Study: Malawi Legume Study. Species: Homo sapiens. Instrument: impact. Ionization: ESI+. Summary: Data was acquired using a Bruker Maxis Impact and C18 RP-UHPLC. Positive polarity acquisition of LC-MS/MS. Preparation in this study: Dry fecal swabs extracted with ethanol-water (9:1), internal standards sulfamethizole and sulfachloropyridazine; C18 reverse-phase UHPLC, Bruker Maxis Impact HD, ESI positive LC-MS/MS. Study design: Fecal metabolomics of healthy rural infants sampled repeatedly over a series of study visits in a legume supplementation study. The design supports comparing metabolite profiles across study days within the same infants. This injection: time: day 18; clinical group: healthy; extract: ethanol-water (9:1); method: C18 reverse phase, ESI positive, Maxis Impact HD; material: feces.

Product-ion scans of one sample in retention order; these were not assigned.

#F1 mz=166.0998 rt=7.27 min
{"peaks": [[81.072, 4], [83.062, 5], [84.048, 5], [111.111, 3], [124.090, 100], [125.073, 14], [125.091, 11], [148.088, 8], [150.066, 13], [151.010, 4], [162.009, 5], [166.102, 79]]}

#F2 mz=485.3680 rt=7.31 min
{"peaks": [[107.067, 3], [112.123, 3], [135.129, 3], [140.069, 2], [151.148, 2], [168.043, 2], [170.020, 4], [172.099, 3], [184.074, 2], [211.036, 4], [226.949, 4], [268.063, 4], [284.170, 3], [313.282, 4], [342.307, 4], [379.230, 3], [429.408, 3], [444.032, 2], [476.844, 2], [482.280, 2], [482.394, 3], [485.368, 100]]}

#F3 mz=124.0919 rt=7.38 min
{"peaks": [[83.062, 2], [106.066, 1], [108.054, 1], [124.089, 100]]}

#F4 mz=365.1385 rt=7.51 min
{"peaks": [[90.978, 5], [123.046, 4], [124.952, 4], [127.114, 7], [136.062, 4], [155.082, 3], [158.099, 6], [215.919, 5], [216.104, 4], [220.137, 5], [263.102, 4], [307.156, 4], [335.133, 3], [347.091, 4], [363.289, 6], [365.140, 100]]}

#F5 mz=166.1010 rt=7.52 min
{"peaks": [[82.075, 4], [83.062, 5], [84.041, 4], [124.088, 100], [125.087, 4], [126.082, 6], [148.086, 11], [151.096, 3], [166.101, 81]]}

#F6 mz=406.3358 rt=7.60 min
{"peaks": [[83.051, 10], [137.136, 5], [160.075, 5], [162.996, 6], [184.885, 4], [190.105, 6], [207.065, 4], [223.102, 4], [245.121, 9], [264.275, 9], [305.204, 4], [320.172, 4], [337.111, 5], [339.230, 5], [348.188, 7], [359.262, 4], [360.332, 17], [361.332, 8], [404.327, 4], [406.332, 100]]}

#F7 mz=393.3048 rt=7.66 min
{"peaks": [[87.041, 8], [96.926, 6], [107.972, 5], [113.107, 10], [131.074, 7], [137.094, 5], [164.050, 6], [184.983, 6], [213.079, 4], [223.121, 6], [244.870, 6], [264.276, 4], [285.158, 9], [336.989, 7], [354.191, 5], [377.292, 5], [391.190, 4], [391.321, 6], [393.302, 100]]}

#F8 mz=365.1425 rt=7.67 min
{"peaks": [[82.949, 4], [113.055, 4], [156.006, 5], [301.163, 4], [305.181, 5], [307.198, 5], [309.107, 3], [324.150, 4], [347.149, 3], [363.183, 4], [363.263, 11], [363.321, 4], [365.140, 100]]}

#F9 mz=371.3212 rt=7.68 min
{"peaks": [[83.089, 19], [89.061, 27], [95.091, 12], [97.081, 10], [111.081, 9], [115.078, 8], [125.095, 14], [135.118, 9], [162.079, 8], [163.152, 10], [164.155, 12], [171.137, 12], [181.162, 12], [209.196, 12], [247.241, 9], [248.252, 12], [265.260, 100], [266.264, 28], [267.261, 10], [280.146, 10], [283.271, 35], [369.306, 14]]}

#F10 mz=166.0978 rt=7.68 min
{"peaks": [[83.060, 4], [84.043, 4], [85.042, 4], [121.106, 6], [124.065, 5], [124.088, 100], [125.074, 8], [126.105, 4], [148.089, 9], [149.064, 2], [150.064, 2], [151.014, 5], [166.101, 67]]}

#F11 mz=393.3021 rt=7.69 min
{"peaks": [[101.062, 5], [101.073, 8], [111.042, 6], [113.117, 7], [128.955, 5], [137.131, 6], [158.965, 7], [173.988, 5], [184.070, 8], [184.892, 6], [191.021, 6], [195.120, 4], [265.145, 5], [310.002, 5], [337.115, 6], [337.138, 6], [354.218, 5], [371.023, 7], [377.331, 5], [391.177, 8], [391.339, 6], [393.301, 100]]}

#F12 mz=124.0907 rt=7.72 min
{"peaks": [[107.064, 1], [115.962, 1], [124.088, 100]]}

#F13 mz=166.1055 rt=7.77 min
{"peaks": [[80.948, 4], [81.043, 3], [97.075, 4], [107.049, 3], [124.089, 100], [125.085, 7], [125.961, 3], [138.111, 3], [148.089, 18], [157.966, 2]]}

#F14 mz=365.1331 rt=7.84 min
{"peaks": [[90.978, 5], [107.967, 9], [123.027, 5], [158.963, 7], [163.008, 6], [176.036, 5], [180.088, 7], [184.070, 5], [220.059, 5], [222.080, 7], [226.961, 7], [229.083, 6], [236.138, 5], [322.247, 8], [362.343, 5], [365.138, 100]]}

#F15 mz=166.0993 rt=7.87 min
{"peaks": [[83.064, 2], [86.047, 3], [107.019, 2], [107.061, 2], [108.066, 2], [109.074, 2], [120.082, 3], [120.978, 3], [121.061, 3], [124.011, 3], [124.089, 65], [125.088, 6], [126.078, 2], [148.094, 2], [149.080, 2], [151.016, 7], [166.100, 100]]}

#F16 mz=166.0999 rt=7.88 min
{"peaks": [[84.046, 5], [107.050, 4], [109.077, 5], [121.076, 3], [124.088, 100], [125.086, 9], [140.079, 5], [149.074, 4], [151.016, 9], [166.101, 72]]}

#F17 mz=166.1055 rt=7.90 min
{"peaks": [[81.045, 3], [96.080, 2], [107.062, 6], [124.089, 100], [125.084, 4], [127.085, 4], [138.108, 3], [148.089, 12], [149.100, 3], [150.066, 3]]}

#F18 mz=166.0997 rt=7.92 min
{"peaks": [[74.957, 6], [107.063, 3], [123.068, 3], [124.050, 3], [124.064, 2], [124.089, 82], [125.090, 6], [126.136, 2], [148.086, 11], [149.076, 6], [150.071, 3], [166.100, 100]]}

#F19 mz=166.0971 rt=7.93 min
{"peaks": [[81.043, 2], [107.064, 2], [109.002, 3], [124.089, 62], [125.054, 3], [125.076, 7], [125.108, 3], [139.106, 3], [148.089, 4], [166.101, 100]]}

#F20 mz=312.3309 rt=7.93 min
{"peaks": [[80.950, 6], [88.078, 7], [97.098, 10], [121.068, 4], [125.086, 5], [148.090, 5], [149.065, 6], [168.043, 5], [171.035, 7], [184.892, 6], [186.894, 6], [192.111, 7], [196.087, 4], [202.961, 7], [209.067, 6], [255.088, 5], [256.276, 6], [259.208, 4], [264.992, 5], [265.256, 5], [270.284, 18], [312.329, 100]]}

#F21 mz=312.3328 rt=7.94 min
{"peaks": [[138.910, 5], [149.065, 4], [184.888, 5], [227.097, 5], [246.081, 4], [270.283, 8], [271.286, 5], [287.201, 7], [293.219, 4], [294.217, 4], [310.155, 4], [310.242, 4], [310.321, 12], [312.330, 100]]}

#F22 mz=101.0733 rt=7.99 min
{"peaks": [[83.087, 12], [101.073, 100]]}

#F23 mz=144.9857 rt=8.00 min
{"peaks": [[85.041, 9], [104.049, 29], [119.977, 6], [121.968, 100], [123.969, 8], [131.960, 13], [132.962, 5], [144.983, 19]]}

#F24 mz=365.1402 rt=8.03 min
{"peaks": [[109.002, 5], [124.939, 3], [158.970, 12], [159.156, 4], [168.038, 6], [197.225, 5], [226.959, 4], [298.977, 4], [305.141, 4], [309.162, 5], [319.156, 3], [324.814, 3], [347.294, 4], [365.140, 100]]}

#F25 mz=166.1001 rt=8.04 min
{"peaks": [[107.062, 5], [109.029, 3], [121.090, 4], [124.065, 3], [124.089, 96], [125.086, 17], [148.092, 6], [150.068, 6], [151.011, 5], [166.100, 100]]}

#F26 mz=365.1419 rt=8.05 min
{"peaks": [[90.979, 3], [117.058, 4], [123.083, 5], [175.110, 5], [184.890, 4], [187.079, 6], [189.132, 4], [194.012, 4], [195.972, 3], [203.906, 6], [204.021, 4], [204.091, 3], [225.078, 6], [226.956, 4], [245.100, 4], [252.884, 4], [295.118, 10], [309.130, 4], [319.835, 4], [363.184, 5], [363.293, 4], [365.142, 100]]}

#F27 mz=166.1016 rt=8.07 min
{"peaks": [[84.045, 3], [107.063, 5], [121.097, 3], [123.095, 2], [124.089, 80], [125.070, 5], [125.097, 3], [138.104, 3], [148.087, 10], [149.089, 5], [150.069, 2], [166.100, 100]]}

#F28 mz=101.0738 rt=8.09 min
{"peaks": [[83.093, 3], [88.010, 4], [89.004, 4], [98.010, 8], [101.072, 100]]}

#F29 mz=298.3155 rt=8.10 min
{"peaks": [[96.927, 8], [124.055, 11], [130.068, 10], [133.089, 9], [136.092, 9], [149.086, 9], [169.163, 7], [181.083, 8], [184.893, 16], [193.173, 6], [224.824, 8], [225.915, 5], [227.107, 9], [236.034, 10], [252.882, 7], [298.316, 100]]}

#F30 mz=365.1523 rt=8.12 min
{"peaks": [[87.048, 53], [90.979, 74], [136.102, 95], [149.096, 56], [159.965, 58], [164.929, 67], [166.057, 72], [184.889, 100], [186.889, 49], [215.107, 49], [226.953, 47], [228.956, 40], [240.053, 47], [251.154, 53], [252.876, 60], [273.067, 70], [303.246, 40], [309.125, 49], [321.069, 47], [345.842, 37], [363.187, 88]]}

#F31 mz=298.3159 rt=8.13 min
{"peaks": [[99.086, 4], [130.080, 5], [135.176, 4], [158.073, 3], [175.098, 5], [184.893, 18], [195.101, 4], [223.173, 5], [228.119, 4], [238.024, 4], [239.042, 7], [239.237, 4], [251.103, 3], [252.879, 8], [252.967, 5], [270.890, 5], [280.240, 3], [282.301, 4], [283.111, 9], [283.266, 4], [296.163, 4], [298.314, 100]]}

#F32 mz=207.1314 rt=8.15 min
{"peaks": [[80.947, 11], [124.088, 23], [125.095, 16], [126.064, 9], [136.091, 5], [148.091, 10], [150.071, 14], [165.116, 35], [166.098, 18], [166.121, 19], [168.060, 5], [176.998, 9], [177.018, 6], [190.110, 16], [207.132, 100]]}

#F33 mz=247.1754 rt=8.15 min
{"peaks": [[107.953, 7], [120.947, 9], [124.090, 100], [125.094, 10], [145.941, 5], [148.089, 14], [156.115, 7], [189.069, 5], [199.102, 5], [206.170, 5], [247.174, 20]]}

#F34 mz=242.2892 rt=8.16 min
{"peaks": [[85.095, 8], [106.941, 7], [126.029, 7], [184.892, 7], [199.051, 6], [199.114, 5], [242.289, 100]]}

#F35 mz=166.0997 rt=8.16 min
{"peaks": [[81.047, 2], [82.074, 3], [123.078, 2], [124.054, 2], [124.090, 56], [125.083, 7], [138.101, 1], [148.088, 5], [149.072, 1], [150.065, 1], [166.101, 100]]}

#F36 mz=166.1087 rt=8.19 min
{"peaks": [[81.044, 4], [83.063, 4], [85.037, 3], [86.957, 3], [93.968, 3], [107.063, 3], [124.089, 100], [125.070, 9], [125.093, 15], [126.066, 2], [126.083, 4], [148.088, 8], [149.090, 3], [151.010, 6], [164.122, 3]]}

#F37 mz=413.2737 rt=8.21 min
{"peaks": [[80.926, 8], [109.101, 10], [126.027, 6], [140.962, 10], [212.999, 6], [218.192, 6], [278.034, 7], [320.178, 6], [325.201, 6], [344.235, 6], [370.864, 6], [372.188, 7], [394.311, 6], [410.960, 7], [411.245, 10], [411.349, 6], [411.380, 9], [413.273, 100]]}

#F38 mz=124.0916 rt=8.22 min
{"peaks": [[83.061, 2], [84.045, 1], [84.062, 1], [108.067, 1], [124.089, 100]]}

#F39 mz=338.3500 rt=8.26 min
{"peaks": [[80.949, 10], [83.095, 13], [86.057, 13], [96.066, 11], [98.100, 14], [100.078, 7], [109.103, 9], [111.112, 7], [113.120, 9], [114.092, 12], [121.104, 17], [167.183, 9], [170.038, 9], [170.156, 8], [174.103, 9], [189.053, 11], [200.861, 8], [226.223, 27], [254.256, 18], [319.190, 9], [321.319, 9], [338.347, 100]]}

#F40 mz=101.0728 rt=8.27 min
{"peaks": [[83.086, 9], [101.072, 100]]}

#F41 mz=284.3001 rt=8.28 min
{"peaks": [[85.104, 5], [90.978, 11], [103.924, 6], [165.115, 5], [166.065, 4], [173.084, 5], [211.045, 6], [257.852, 7], [260.886, 6], [266.288, 3], [279.899, 4], [284.301, 100]]}

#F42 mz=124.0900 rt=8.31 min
{"peaks": [[83.064, 2], [124.089, 100]]}

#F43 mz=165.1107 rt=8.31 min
{"peaks": [[80.949, 5], [81.045, 5], [83.062, 6], [84.034, 4], [107.063, 10], [119.983, 3], [123.098, 5], [124.089, 100], [124.118, 4], [125.073, 7], [125.087, 6], [135.974, 7], [136.076, 4], [148.094, 7]]}

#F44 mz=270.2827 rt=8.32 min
{"peaks": [[124.967, 5], [148.093, 10], [160.998, 6], [183.084, 7], [184.891, 6], [214.874, 4], [217.114, 5], [230.144, 28], [231.128, 6], [240.237, 4], [251.204, 8], [270.285, 100]]}

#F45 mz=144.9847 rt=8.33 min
{"peaks": [[85.041, 6], [86.060, 2], [103.051, 3], [104.046, 6], [121.968, 100], [123.965, 10], [131.963, 7], [144.985, 38]]}

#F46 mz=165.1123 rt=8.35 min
{"peaks": [[107.063, 12], [124.090, 100], [125.073, 52], [125.963, 7], [137.114, 8], [138.068, 9], [142.970, 7], [148.090, 14], [149.100, 7], [165.115, 57]]}

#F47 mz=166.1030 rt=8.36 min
{"peaks": [[85.043, 3], [105.050, 6], [107.063, 3], [120.088, 4], [123.099, 3], [123.975, 3], [124.090, 94], [125.074, 10], [125.092, 12], [139.095, 3], [148.088, 7], [151.016, 3], [166.100, 100]]}

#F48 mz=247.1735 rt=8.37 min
{"peaks": [[107.973, 6], [115.963, 6], [124.090, 100], [125.092, 11], [145.966, 5], [148.093, 12], [149.094, 11], [154.081, 7], [165.091, 5], [166.126, 6], [189.078, 6], [189.113, 8], [190.106, 4], [205.123, 4], [207.149, 7], [220.147, 8], [247.174, 26]]}

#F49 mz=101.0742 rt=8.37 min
{"peaks": [[83.087, 12], [86.080, 7], [101.072, 100]]}

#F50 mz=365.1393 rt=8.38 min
{"peaks": [[82.946, 7], [90.978, 15], [151.091, 9], [160.973, 8], [168.030, 6], [169.033, 9], [207.800, 12], [214.097, 7], [226.960, 32], [277.183, 7], [283.151, 6], [320.877, 6], [323.227, 6], [363.186, 7], [365.143, 100]]}

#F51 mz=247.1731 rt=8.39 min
{"peaks": [[80.947, 3], [104.014, 5], [124.090, 100], [125.092, 8], [125.948, 3], [148.089, 16], [166.117, 4], [175.067, 4], [184.894, 4], [185.895, 3], [189.038, 3], [189.119, 8], [191.073, 4], [192.085, 3], [204.123, 3], [205.150, 4], [206.147, 7], [211.137, 5], [244.169, 2], [245.174, 5], [247.172, 10]]}

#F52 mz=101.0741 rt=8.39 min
{"peaks": [[83.088, 4], [101.073, 100]]}

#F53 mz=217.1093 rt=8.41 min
{"peaks": [[80.949, 12], [90.980, 13], [91.982, 8], [118.064, 9], [130.970, 5], [135.069, 8], [135.105, 6], [146.063, 6], [148.939, 6], [149.091, 6], [150.077, 5], [154.092, 7], [176.079, 9], [217.111, 100]]}

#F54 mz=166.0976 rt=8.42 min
{"peaks": [[81.041, 3], [83.063, 3], [84.048, 6], [107.064, 5], [107.091, 4], [123.083, 3], [123.099, 2], [124.057, 2], [124.090, 100], [125.073, 11], [125.095, 6], [126.085, 2], [139.114, 3], [147.099, 3], [148.093, 7], [149.075, 3]]}

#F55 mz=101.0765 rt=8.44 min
{"peaks": [[83.085, 3], [84.090, 3], [101.074, 100]]}

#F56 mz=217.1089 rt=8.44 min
{"peaks": [[80.950, 16], [90.977, 15], [135.066, 8], [135.930, 4], [136.089, 7], [163.101, 7], [175.101, 6], [176.121, 5], [217.109, 100]]}

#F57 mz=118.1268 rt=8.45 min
{"peaks": [[76.935, 63], [118.124, 100]]}

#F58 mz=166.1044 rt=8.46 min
{"peaks": [[83.062, 2], [84.048, 2], [85.042, 1], [124.036, 2], [124.090, 45], [125.071, 1], [125.090, 3], [126.081, 2], [132.829, 1], [138.115, 1], [148.094, 5], [149.076, 1], [149.091, 1], [150.071, 4], [166.102, 100]]}

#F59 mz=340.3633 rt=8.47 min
{"peaks": [[86.880, 6], [102.093, 3], [153.051, 3], [156.138, 3], [160.968, 7], [163.116, 4], [173.988, 3], [184.174, 5], [232.003, 3], [237.113, 6], [271.112, 3], [279.125, 3], [293.179, 4], [294.174, 4], [295.901, 5], [302.964, 4], [322.320, 4], [335.385, 5], [337.100, 3], [338.116, 30], [338.341, 12], [340.361, 100]]}

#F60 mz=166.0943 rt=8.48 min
{"peaks": [[83.060, 3], [84.047, 3], [107.065, 3], [121.974, 2], [123.089, 3], [124.088, 100], [125.076, 7], [148.091, 5], [149.081, 3]]}
